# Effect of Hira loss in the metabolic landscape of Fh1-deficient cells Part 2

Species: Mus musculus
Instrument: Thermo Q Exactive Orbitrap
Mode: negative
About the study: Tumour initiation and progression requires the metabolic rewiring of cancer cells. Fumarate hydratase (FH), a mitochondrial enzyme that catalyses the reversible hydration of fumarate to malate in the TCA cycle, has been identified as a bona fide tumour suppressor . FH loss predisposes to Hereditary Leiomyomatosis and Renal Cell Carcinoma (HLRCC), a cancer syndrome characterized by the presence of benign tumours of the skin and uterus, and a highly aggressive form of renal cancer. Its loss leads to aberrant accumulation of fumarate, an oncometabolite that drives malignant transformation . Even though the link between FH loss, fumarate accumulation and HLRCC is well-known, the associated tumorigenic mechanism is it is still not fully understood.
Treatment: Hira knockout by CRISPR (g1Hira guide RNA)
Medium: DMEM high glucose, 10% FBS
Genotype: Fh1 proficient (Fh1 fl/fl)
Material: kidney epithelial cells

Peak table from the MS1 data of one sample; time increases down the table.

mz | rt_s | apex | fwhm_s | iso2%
260.024 | 661 | 2.1e5 | 9 | -
137.024 | 661 | 1.2e5 | 9 | -
76.970 | 661 | 1.2e5 | 19 | -
73.030 | 662 | 8.2e5 | 19 | -
244.023 | 662 | 2.5e5 | 12 | -
497.094 | 662 | 2.2e5 | 7 | -
337.063 | 662 | 1.8e5 | 10 | -
426.036 | 662 | 1.7e5 | 5 | -
128.030 | 662 | 1.6e5 | 11 | -
232.059 | 662 | 1.4e5 | 9 | -
144.067 | 662 | 1.3e5 | 11 | -
246.017 | 662 | 1.2e5 | 16 | -
103.053 | 662 | 9.5e4 | 12 | -
307.115 | 663 | 3.1e5 | 9 | -
187.072 | 663 | 2.4e5 | 9 | -
538.147 | 663 | 2.0e5 | 5 | -
539.147 | 663 | 1.7e5 | 10 | -
657.125 | 663 | 1.7e5 | 6 | -
113.061 | 663 | 1.6e5 | 76 | -
266.005 | 663 | 1.1e5 | 9 | -
526.169 | 663 | 9.5e4 | 6 | -
331.046 | 663 | 8.4e4 | 7 | -
116.929 | 663 | 8.2e4 | 11 | -
306.220 | 663 | 7.3e4 | 10 | -
554.178 | 665 | 4.0e5 | 6 | -
267.072 | 665 | 2.1e5 | 7 | -
576.161 | 665 | 1.8e5 | 5 | -
269.076 | 665 | 1.2e5 | 6 | -
203.067 | 665 | 9.0e4 | 7 | -
141.067 | 665 | 7.5e4 | 6 | -
248.091 | 665 | 7.0e4 | 7 | -
175.025 | 666 | 2.4e5 | 9 | -
229.083 | 666 | 8.6e4 | 6 | -
96.009 | 667 | 4.5e5 | 176 | -
796.228 | 667 | 2.5e5 | 5 | -
185.057 | 667 | 1.9e5 | 7 | -
95.962 | 667 | 1.6e5 | 5 | -
659.232 | 667 | 1.2e5 | 6 | -
511.125 | 667 | 1.1e5 | 6 | -
204.051 | 667 | 1.1e5 | 6 | -
185.093 | 667 | 7.9e4 | 7 | -
262.070 | 667 | 7.3e4 | 7 | -
175.061 | 667 | 7.0e4 | 10 | -
329.112 | 668 | 7.7e5 | 9 | -
131.083 | 668 | 4.3e5 | 9 | -
430.160 | 668 | 3.1e5 | 9 | -
243.062 | 668 | 2.1e5 | 9 | -
351.094 | 668 | 1.3e5 | 6 | -
819.263 | 668 | 9.3e4 | 5 | -
613.226 | 668 | 9.1e4 | 5 | -
260.089 | 668 | 8.9e4 | 6 | -
124.040 | 668 | 8.0e4 | 14 | -
129.541 | 668 | 7.6e4 | 4 | -
512.178 | 668 | 6.6e4 | 6 | -
489.143 | 670 | 9.1e5 | 14 | -
174.088 | 670 | 6.6e5 | 9 | -
695.245 | 670 | 3.3e5 | 6 | -
213.186 | 670 | 1.7e5 | 410 | -
240.144 | 670 | 8.5e4 | 9 | -
264.161 | 670 | 7.1e4 | 67 | -
487.181 | 671 | 2.0e5 | 10 | -
878.312 | 671 | 1.6e5 | 5 | -
855.276 | 671 | 1.6e5 | 9 | -
124.122 | 671 | 1.2e5 | 44 | -
217.083 | 671 | 1.1e5 | 12 | -
337.094 | 671 | 9.8e4 | 11 | -
125.061 | 671 | 7.2e4 | 9 | -
115.004 | 672 | 9.2e5 | 5 | -
731.258 | 672 | 4.8e5 | 7 | -
349.121 | 672 | 2.8e5 | 33 | -
218.036 | 672 | 2.6e5 | 15 | -
71.014 | 672 | 1.9e5 | 11 | -
672.210 | 672 | 1.9e5 | 9 | -
96.974 | 672 | 1.7e5 | 7 | -
610.192 | 672 | 1.5e5 | 7 | -
96.972 | 672 | 1.4e5 | 12 | -
793.259 | 672 | 9.5e4 | 7 | -
242.080 | 673 | 8.6e5 | 14 | 11
365.125 | 673 | 7.9e5 | 10 | -
226.049 | 673 | 7.7e5 | 14 | -
200.069 | 673 | 4.2e5 | 12 | -
154.027 | 673 | 3.8e5 | 15 | -
166.027 | 673 | 2.1e5 | 10 | -
411.131 | 673 | 1.3e5 | 6 | -
155.983 | 673 | 1.1e5 | 9 | -
220.033 | 673 | 8.9e4 | 10 | -
392.136 | 673 | 7.7e4 | 7 | -
681.229 | 674 | 6.8e5 | 10 | -
229.059 | 674 | 3.5e5 | 12 | -
138.980 | 674 | 2.4e5 | 11 | -
766.109 | 674 | 2.4e5 | 11 | -
225.065 | 674 | 1.5e5 | 10 | -
245.056 | 674 | 1.2e5 | 11 | -
167.035 | 674 | 1.1e5 | 15 | -
85.004 | 674 | 1.0e5 | 10 | -
209.070 | 674 | 9.1e4 | 7 | -
98.025 | 676 | 8.2e5 | 46 | -
864.297 | 676 | 2.6e5 | 11 | -
227.072 | 676 | 8.0e4 | 36 | -
183.056 | 676 | 7.5e4 | 12 | -
